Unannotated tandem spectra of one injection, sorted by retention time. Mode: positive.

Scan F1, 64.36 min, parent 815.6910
data <- data.frame(mass = c(184.039, 185.021, 186.009, 674.759, 796.975, 797.867),
  height = c(1000, 188, 55, 22, 11, 211))

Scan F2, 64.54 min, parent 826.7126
data <- data.frame(mass = c(183.978, 185.068, 186.056, 643.724, 646.725, 684.815, 685.741, 766.796, 767.646, 768.725, 791.559, 808.871, 817.243),
  height = c(207, 46, 10, 24, 23, 15, 1000, 30, 256, 12, 13, 124, 17))

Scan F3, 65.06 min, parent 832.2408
data <- data.frame(mass = c(149.045, 184.074, 221.085, 225.043, 239.095, 281.052, 282.052, 285.010, 299.062, 300.063, 341.018, 344.977, 355.071, 356.071, 359.029, 400.985, 415.037, 416.038),
  height = c(334, 95, 485, 204, 175, 436, 81, 228, 399, 75, 220, 94, 1000, 271, 216, 112, 239, 76))

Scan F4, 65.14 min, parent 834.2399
data <- data.frame(mass = c(149.045, 221.084, 225.043, 239.095, 281.051, 283.048, 285.010, 299.062, 300.062, 301.059, 341.018, 343.015, 355.070, 356.070, 357.068, 359.028, 415.037, 417.035),
  height = c(578, 669, 295, 265, 497, 186, 326, 464, 172, 187, 220, 168, 1000, 511, 748, 254, 177, 206))

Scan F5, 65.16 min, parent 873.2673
data <- data.frame(mass = c(184.129, 490.570, 492.472, 493.571, 599.788, 687.721, 688.699, 689.867, 690.837, 810.865, 812.438, 813.691, 814.819, 829.747, 838.058, 855.077, 856.145, 856.877),
  height = c(214, 54, 120, 122, 94, 430, 104, 54, 48, 95, 41, 1000, 234, 84, 43, 185, 113, 45))

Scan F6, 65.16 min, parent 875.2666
data <- data.frame(mass = c(184.015, 395.439, 601.715, 621.449, 637.504, 639.548, 689.812, 690.743, 733.801, 734.831, 751.710, 802.031, 815.669, 816.753, 831.641, 832.728, 857.009, 857.933),
  height = c(338, 79, 196, 64, 266, 288, 133, 72, 1000, 738, 161, 69, 312, 271, 979, 628, 84, 202))

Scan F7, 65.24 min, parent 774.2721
data <- data.frame(mass = c(149.045, 184.074, 207.033, 221.085, 222.085, 223.081, 225.043, 226.043, 227.039, 239.095, 240.096, 281.051, 283.049, 295.103, 297.101, 299.062, 300.062, 301.059),
  height = c(586, 422, 128, 1000, 247, 260, 655, 163, 169, 449, 108, 308, 136, 216, 113, 279, 110, 124))

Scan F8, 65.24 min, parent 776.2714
data <- data.frame(mass = c(149.045, 151.042, 184.073, 221.085, 222.085, 223.081, 225.043, 226.043, 227.040, 239.095, 240.096, 241.092, 281.051, 283.048, 297.100, 299.062, 301.059, 652.602),
  height = c(683, 286, 966, 1000, 442, 662, 640, 314, 409, 407, 189, 269, 244, 275, 234, 211, 279, 223))

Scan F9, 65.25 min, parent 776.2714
data <- data.frame(mass = c(184.037, 221.101, 222.096, 223.081, 225.059, 283.118, 295.135, 296.132, 297.144, 298.121, 299.148, 369.193, 370.201, 371.178, 372.197, 373.197, 652.775, 759.304),
  height = c(225, 712, 441, 651, 218, 196, 452, 369, 790, 237, 239, 457, 432, 1000, 426, 391, 588, 693))

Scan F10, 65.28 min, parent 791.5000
data <- data.frame(mass = c(184.008, 184.990, 186.002, 322.017, 417.503, 435.459, 605.734, 606.694, 649.693, 650.632, 666.762, 667.754, 731.644, 747.636, 761.651, 772.796, 773.815, 774.560),
  height = c(1000, 208, 75, 104, 221, 403, 56, 144, 21, 17, 44, 20, 17, 19, 15, 76, 55, 53))

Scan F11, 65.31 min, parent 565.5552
data <- data.frame(mass = c(113.110, 127.041, 141.035, 155.183, 169.080, 183.079, 197.095, 211.161, 239.144, 253.184, 257.204, 281.332, 291.312, 297.238, 309.277, 536.667, 537.678, 547.683),
  height = c(144, 203, 203, 258, 339, 264, 184, 117, 254, 472, 127, 90, 546, 531, 1000, 141, 216, 249))

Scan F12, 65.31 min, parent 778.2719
data <- data.frame(mass = c(146.982, 184.073, 185.077, 186.078, 613.610, 652.595, 653.604, 654.613, 704.760),
  height = c(187, 791, 137, 29, 50, 56, 1000, 130, 22))

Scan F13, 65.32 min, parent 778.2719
data <- data.frame(mass = c(221.024, 222.025, 223.013, 224.028, 224.985, 295.073, 296.066, 297.075, 298.090, 299.081, 370.159, 371.138, 372.127, 373.119, 653.715, 654.700, 760.125, 761.238),
  height = c(286, 219, 472, 154, 225, 189, 203, 445, 282, 289, 163, 542, 364, 461, 1000, 476, 217, 410))

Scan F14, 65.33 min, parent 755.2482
data <- data.frame(mass = c(130.901, 146.982, 182.164, 184.074, 216.924, 219.831, 220.205, 223.932, 264.822, 325.730, 472.379, 496.551, 549.490, 571.466, 572.472, 622.901, 686.375, 695.456),
  height = c(88, 1000, 99, 785, 91, 118, 91, 119, 94, 96, 96, 125, 343, 456, 242, 107, 106, 140))

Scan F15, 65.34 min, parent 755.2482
data <- data.frame(mass = c(184.151, 392.356, 393.433, 571.648, 572.643, 607.774, 613.860, 614.769, 624.796, 630.791, 695.592, 696.643, 698.063, 698.780, 711.845, 712.797, 736.810, 737.867),
  height = c(49, 100, 73, 309, 134, 43, 78, 194, 55, 174, 1000, 490, 71, 71, 67, 57, 171, 262))

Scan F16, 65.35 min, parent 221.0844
data <- data.frame(mass = c(73.087, 137.160, 153.178, 161.060, 164.174, 165.050, 177.087, 193.195, 203.239, 205.084, 206.932, 209.003),
  height = c(648, 118, 200, 96, 215, 89, 186, 132, 1000, 71, 75, 105))

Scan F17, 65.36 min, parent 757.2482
data <- data.frame(mass = c(107.907, 146.982, 150.988, 184.073, 208.896, 277.757, 305.339, 352.298, 368.991, 476.493, 518.978, 524.872, 525.736, 551.500, 577.980, 592.763, 619.624),
  height = c(46, 361, 38, 1000, 42, 43, 42, 44, 37, 36, 38, 47, 43, 63, 41, 35, 45))

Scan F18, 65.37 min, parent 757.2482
data <- data.frame(mass = c(184.080, 392.435, 505.247, 573.652, 574.793, 625.874, 633.842, 659.794, 672.876, 696.780, 697.739, 698.672, 709.972, 713.821, 721.884, 738.849, 739.852, 740.714),
  height = c(228, 24, 29, 115, 70, 47, 35, 32, 65, 74, 1000, 365, 27, 27, 43, 97, 222, 62))

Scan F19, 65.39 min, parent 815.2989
data <- data.frame(mass = c(184.012, 185.025, 186.077, 796.797, 797.901),
  height = c(1000, 131, 12, 154, 53))

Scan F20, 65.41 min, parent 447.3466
data <- data.frame(mass = c(83.023, 85.048, 99.058, 141.037, 148.972, 287.113, 287.935, 289.093, 307.168, 429.478, 431.098),
  height = c(16, 239, 179, 792, 75, 18, 26, 1000, 401, 29, 42))

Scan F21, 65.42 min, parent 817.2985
data <- data.frame(mass = c(184.023, 185.007, 186.125, 632.709, 633.779, 671.771, 675.916, 676.657, 692.813, 757.693, 758.697, 781.528, 790.040, 798.865, 799.907),
  height = c(1000, 271, 110, 12, 13, 14, 16, 10, 12, 99, 39, 13, 13, 161, 75))

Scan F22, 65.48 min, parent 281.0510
data <- data.frame(mass = c(109.059, 123.049, 151.198, 169.192, 178.118, 180.112, 181.062, 188.168, 205.055, 221.129, 222.159, 223.180, 225.134, 235.298, 239.164, 246.272, 263.230, 264.287),
  height = c(50, 28, 25, 24, 31, 23, 26, 27, 38, 71, 91, 53, 57, 66, 60, 32, 1000, 125))

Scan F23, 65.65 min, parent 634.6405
data <- data.frame(mass = c(95.085, 121.101, 252.269, 253.272, 254.276, 264.269, 265.272, 266.275, 282.279, 283.283, 284.286, 368.389, 369.393, 370.396, 604.632, 615.626, 616.631, 634.641),
  height = c(13, 11, 97, 123, 34, 761, 1000, 334, 199, 240, 76, 17, 34, 19, 11, 20, 60, 55))

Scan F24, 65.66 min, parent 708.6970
data <- data.frame(mass = c(184.091, 407.422, 409.352, 411.388, 575.673, 603.647, 607.486, 609.134, 632.720, 650.041, 650.689, 651.737, 652.662, 663.513, 664.538, 673.724, 690.604, 691.629),
  height = c(60, 34, 109, 62, 18, 109, 26, 17, 799, 68, 1000, 44, 31, 562, 19, 21, 156, 185))

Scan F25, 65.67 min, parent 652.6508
data <- data.frame(mass = c(107.958, 168.898, 202.259, 264.269, 265.272, 297.277, 324.362, 332.985, 368.388, 380.748, 382.258, 511.051, 572.856, 613.944, 634.692),
  height = c(173, 223, 242, 345, 877, 471, 559, 202, 655, 205, 177, 207, 239, 195, 1000))

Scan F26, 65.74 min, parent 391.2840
data <- data.frame(mass = c(71.058, 113.075, 149.000, 167.020, 261.164, 279.187, 373.304),
  height = c(111, 289, 1000, 221, 146, 951, 28))

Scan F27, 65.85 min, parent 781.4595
data <- data.frame(mass = c(263.281, 291.315, 293.276, 305.352, 319.382, 340.032, 389.452, 392.326, 393.457, 406.883, 407.492, 639.772, 640.743, 721.625, 722.668, 746.781, 762.960, 764.361),
  height = c(11, 15, 12, 11, 10, 183, 466, 27, 16, 72, 1000, 39, 49, 35, 25, 14, 24, 214))

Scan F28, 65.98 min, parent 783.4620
data <- data.frame(mass = c(184.113, 185.056, 264.266, 277.311, 294.273, 320.388, 340.036, 341.123, 342.075, 408.487, 409.489, 599.662, 600.677, 723.612, 724.730, 764.639, 765.554, 766.500),
  height = c(168, 22, 31, 32, 24, 39, 220, 123, 184, 929, 865, 119, 93, 1000, 464, 167, 244, 396))

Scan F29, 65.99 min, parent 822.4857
data <- data.frame(mass = c(183.992, 264.298, 462.505, 526.479, 554.488, 639.713, 642.844, 660.890, 681.651, 724.694, 761.989, 762.706, 763.731, 764.734, 779.738, 803.967, 804.885, 811.782),
  height = c(1000, 48, 48, 26, 40, 46, 64, 31, 45, 18, 29, 207, 454, 18, 19, 38, 46, 17))

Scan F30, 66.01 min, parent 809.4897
data <- data.frame(mass = c(125.000, 146.982, 184.073, 185.077, 586.593, 603.534, 604.550, 625.515, 626.584, 749.501, 750.578),
  height = c(26, 263, 938, 46, 24, 49, 24, 80, 1000, 19, 372))

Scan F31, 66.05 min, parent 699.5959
data <- data.frame(mass = c(221.018, 251.235, 269.279, 295.059, 296.143, 357.255, 369.167, 370.162, 375.289, 385.302, 429.346, 447.435, 475.323, 639.544, 641.759, 680.691, 681.690, 682.741),
  height = c(32, 22, 64, 25, 24, 467, 29, 51, 140, 37, 1000, 20, 25, 18, 52, 114, 547, 23))

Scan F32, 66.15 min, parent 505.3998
data <- data.frame(mass = c(109.109, 123.094, 137.152, 151.124, 193.226, 250.255, 351.417, 361.381, 393.444, 445.441, 447.424, 469.655, 476.305, 487.478, 488.342, 495.858, 496.847, 497.571),
  height = c(66, 57, 51, 175, 112, 44, 104, 50, 53, 78, 81, 48, 64, 1000, 118, 42, 130, 47))

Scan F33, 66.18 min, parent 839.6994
data <- data.frame(mass = c(183.991, 184.982, 654.701, 656.731, 698.833, 715.821, 754.605, 762.721, 779.784, 780.708, 781.486, 791.675, 792.644, 795.102, 796.759, 821.811, 822.648, 830.557),
  height = c(1000, 21, 36, 55, 34, 21, 20, 147, 106, 525, 14, 27, 248, 14, 55, 311, 23, 21))

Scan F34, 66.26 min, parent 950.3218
data <- data.frame(mass = c(147.065, 149.045, 177.076, 184.074, 207.033, 209.012, 221.085, 223.064, 225.043, 239.095, 251.095, 281.051, 285.008, 295.103, 299.062, 341.019, 355.071, 359.028),
  height = c(27, 156, 38, 155, 108, 60, 295, 575, 637, 113, 1000, 181, 29, 36, 161, 38, 83, 30))

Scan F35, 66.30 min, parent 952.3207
data <- data.frame(mass = c(149.045, 184.074, 207.033, 209.012, 221.085, 222.085, 223.064, 224.064, 225.043, 226.044, 227.039, 239.095, 251.095, 252.096, 253.091, 281.052, 283.048, 299.062),
  height = c(276, 360, 178, 87, 301, 63, 682, 141, 1000, 210, 170, 99, 434, 127, 83, 145, 54, 159))

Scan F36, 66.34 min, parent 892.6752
data <- data.frame(mass = c(183.982, 522.710, 523.762, 628.546, 707.747, 709.655, 751.696, 761.728, 775.714, 807.794, 810.657, 832.594, 833.737, 834.687, 857.958, 874.066, 874.912, 875.773),
  height = c(1000, 54, 92, 40, 43, 43, 264, 112, 52, 43, 389, 61, 194, 45, 70, 65, 120, 64))

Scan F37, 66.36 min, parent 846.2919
data <- data.frame(mass = c(147.066, 149.045, 167.056, 184.074, 207.033, 209.012, 221.085, 225.043, 227.022, 239.095, 281.052, 285.010, 295.104, 299.062, 313.114, 355.071, 359.029, 369.122),
  height = c(77, 467, 79, 65, 136, 43, 1000, 705, 27, 416, 355, 37, 273, 345, 34, 131, 28, 90))

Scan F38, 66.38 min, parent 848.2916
data <- data.frame(mass = c(149.045, 184.073, 207.033, 221.084, 222.085, 223.081, 225.043, 226.043, 227.039, 239.095, 240.096, 281.051, 282.052, 283.048, 295.103, 299.062, 300.062, 301.059),
  height = c(590, 507, 134, 1000, 251, 233, 724, 174, 144, 409, 107, 302, 102, 116, 221, 293, 104, 122))

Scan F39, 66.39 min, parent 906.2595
data <- data.frame(mass = c(147.066, 149.045, 167.056, 207.033, 221.085, 225.043, 239.095, 266.999, 281.051, 285.010, 299.062, 341.018, 344.977, 355.070, 359.029, 400.985, 415.037, 429.089),
  height = c(86, 516, 88, 84, 711, 454, 286, 109, 487, 360, 456, 762, 102, 1000, 781, 207, 202, 292))

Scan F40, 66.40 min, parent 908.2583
data <- data.frame(mass = c(149.045, 221.085, 222.085, 225.043, 239.095, 266.999, 281.051, 285.010, 299.062, 341.018, 342.018, 343.017, 355.070, 356.071, 357.068, 359.029, 360.029, 361.026),
  height = c(1000, 833, 203, 675, 350, 194, 540, 595, 541, 621, 276, 272, 386, 193, 229, 715, 252, 352))

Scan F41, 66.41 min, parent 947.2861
data <- data.frame(mass = c(90.075, 124.070, 134.940, 146.983, 184.073, 185.078, 192.221, 205.241, 241.031, 267.115, 306.008, 465.830, 476.801, 504.143, 585.804, 741.463),
  height = c(44, 37, 44, 81, 1000, 124, 41, 47, 37, 43, 119, 51, 48, 56, 43, 46))

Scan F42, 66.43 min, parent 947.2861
data <- data.frame(mass = c(492.472, 520.550, 673.733, 763.786, 773.998, 846.894, 861.886, 862.914, 864.842, 870.943, 885.222, 886.764, 887.858, 888.718, 896.898, 913.024, 929.047, 930.066),
  height = c(255, 188, 139, 211, 125, 120, 563, 531, 170, 129, 145, 564, 898, 339, 120, 224, 1000, 816))

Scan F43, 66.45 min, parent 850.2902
data <- data.frame(mass = c(149.045, 151.042, 184.074, 221.085, 222.085, 223.081, 225.043, 226.043, 227.039, 239.095, 240.096, 241.092, 281.051, 283.049, 295.104, 297.101, 299.062, 301.059),
  height = c(658, 238, 750, 1000, 443, 561, 747, 311, 445, 441, 181, 239, 278, 276, 166, 193, 214, 217))

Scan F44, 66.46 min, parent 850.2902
data <- data.frame(mass = c(221.055, 222.062, 223.021, 225.106, 283.030, 295.056, 296.108, 297.105, 298.094, 299.067, 369.181, 370.166, 371.166, 372.128, 373.117, 790.773, 791.766, 833.386),
  height = c(713, 397, 586, 223, 267, 574, 500, 647, 276, 193, 455, 604, 1000, 385, 245, 372, 201, 326))

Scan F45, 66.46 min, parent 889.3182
data <- data.frame(mass = c(393.215, 545.469, 604.524, 605.518, 621.287, 705.741, 706.666, 758.846, 763.803, 776.952, 786.011, 801.796, 829.832, 830.733, 854.461, 855.727, 871.194, 872.184),
  height = c(90, 72, 133, 87, 72, 401, 77, 98, 68, 61, 131, 62, 1000, 844, 83, 77, 240, 425))

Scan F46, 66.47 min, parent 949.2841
data <- data.frame(mass = c(520.558, 650.701, 749.106, 765.689, 766.953, 774.683, 817.852, 818.722, 829.859, 862.536, 863.793, 864.895, 888.917, 889.847, 890.833, 931.081, 932.067, 939.636),
  height = c(205, 193, 174, 173, 258, 154, 287, 155, 146, 181, 220, 707, 260, 1000, 335, 545, 387, 232))

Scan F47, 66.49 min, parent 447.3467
data <- data.frame(mass = c(85.023, 99.064, 141.037, 148.936, 167.052, 289.078, 307.181, 429.453, 430.530, 431.223),
  height = c(245, 176, 792, 64, 22, 1000, 384, 27, 12, 28))

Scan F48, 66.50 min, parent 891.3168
data <- data.frame(mass = c(127.169, 131.082, 184.073, 267.998, 335.808, 339.977, 357.973, 369.158, 391.174, 795.039),
  height = c(41, 37, 1000, 39, 38, 48, 41, 46, 40, 47))

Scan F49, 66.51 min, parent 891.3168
data <- data.frame(mass = c(184.095, 591.576, 685.820, 707.708, 760.897, 772.073, 795.756, 803.856, 804.876, 809.855, 810.834, 819.595, 830.931, 831.866, 832.800, 835.501, 848.793, 873.737),
  height = c(320, 88, 88, 151, 189, 160, 102, 98, 183, 214, 95, 123, 109, 1000, 292, 122, 116, 465))

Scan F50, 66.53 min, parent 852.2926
data <- data.frame(mass = c(104.107, 125.000, 146.982, 184.074, 185.077, 292.300, 293.304, 320.330, 667.622, 668.626, 792.622),
  height = c(18, 30, 15, 1000, 109, 50, 30, 14, 16, 68, 23))

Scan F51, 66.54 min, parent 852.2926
data <- data.frame(mass = c(184.056, 221.072, 222.083, 223.099, 224.056, 225.057, 283.077, 296.151, 297.132, 298.124, 299.090, 370.217, 371.182, 372.182, 373.163, 792.763, 793.751, 835.244),
  height = c(620, 478, 415, 726, 288, 334, 271, 420, 783, 380, 392, 326, 881, 770, 602, 1000, 354, 586))

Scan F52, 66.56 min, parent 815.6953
data <- data.frame(mass = c(184.000, 184.994, 185.984, 797.182, 797.904),
  height = c(1000, 128, 43, 15, 217))

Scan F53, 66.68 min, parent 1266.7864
data <- data.frame(mass = c(635.576, 640.792, 641.675, 664.689, 814.101, 824.695, 845.736, 850.835, 964.355, 1137.202, 1182.688, 1205.274, 1208.403, 1209.990, 1229.628, 1249.667, 1250.602, 1251.391),
  height = c(351, 444, 626, 282, 308, 480, 375, 247, 267, 342, 252, 244, 333, 372, 478, 1000, 546, 297))

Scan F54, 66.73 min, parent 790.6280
data <- data.frame(mass = c(184.026, 185.000, 185.981, 605.698, 648.878, 649.759, 666.849, 731.433, 747.708, 771.860, 772.811),
  height = c(1000, 131, 27, 153, 14, 40, 65, 19, 13, 20, 43))

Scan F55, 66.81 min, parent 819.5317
data <- data.frame(mass = c(95.085, 97.101, 109.101, 111.117, 123.117, 125.000, 137.132, 146.982, 184.073, 185.077, 186.078, 322.014, 371.048, 636.529, 760.529),
  height = c(46, 40, 26, 29, 26, 33, 15, 13, 1000, 216, 124, 91, 17, 15, 33))

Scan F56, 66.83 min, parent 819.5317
data <- data.frame(mass = c(184.088, 185.079, 186.069, 319.390, 322.070, 371.080, 445.530, 462.315, 463.543, 480.848, 634.841, 677.769, 678.713, 760.569, 801.105, 801.974, 802.666, 810.816),
  height = c(170, 48, 32, 26, 143, 30, 745, 26, 1000, 24, 125, 25, 71, 302, 83, 143, 147, 38))

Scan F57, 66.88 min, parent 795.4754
data <- data.frame(mass = c(184.007, 264.256, 421.470, 523.667, 611.726, 612.713, 614.847, 653.981, 654.807, 735.041, 735.695, 736.695, 738.260, 738.942, 739.758, 776.807, 777.826, 778.796),
  height = c(786, 75, 416, 49, 45, 165, 95, 56, 132, 62, 1000, 697, 73, 118, 124, 63, 171, 57))

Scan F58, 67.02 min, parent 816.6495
data <- data.frame(mass = c(183.975, 184.996, 186.025, 465.348, 632.689, 634.810, 675.835, 676.728, 729.860, 757.756, 758.708, 760.955, 761.800, 774.536, 798.799, 799.813, 800.702),
  height = c(1000, 168, 41, 12, 19, 12, 21, 354, 10, 20, 72, 10, 13, 16, 20, 117, 14))

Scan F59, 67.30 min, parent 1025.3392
data <- data.frame(mass = c(252.130, 415.438, 760.710, 772.641, 821.949, 824.017, 843.883, 941.847, 952.195, 964.779, 965.892, 966.900, 968.005, 990.123, 992.115, 996.345, 1008.105, 1009.137),
  height = c(117, 103, 145, 170, 108, 108, 147, 130, 156, 114, 226, 286, 252, 167, 148, 278, 1000, 353))

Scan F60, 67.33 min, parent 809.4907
data <- data.frame(mass = c(184.119, 235.286, 263.302, 277.293, 307.353, 319.345, 321.375, 333.405, 340.028, 417.491, 434.701, 625.704, 626.788, 711.858, 749.668, 750.738, 791.260, 792.477),
  height = c(32, 16, 15, 18, 14, 28, 28, 27, 259, 1000, 88, 36, 50, 25, 163, 571, 33, 214))

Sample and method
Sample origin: Homo sapiens
Mass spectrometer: LTQ Orbitrap Velos
Treatment: icMERS-CoV infection
Time: 24 h
Material: primary lung fibroblasts
Method: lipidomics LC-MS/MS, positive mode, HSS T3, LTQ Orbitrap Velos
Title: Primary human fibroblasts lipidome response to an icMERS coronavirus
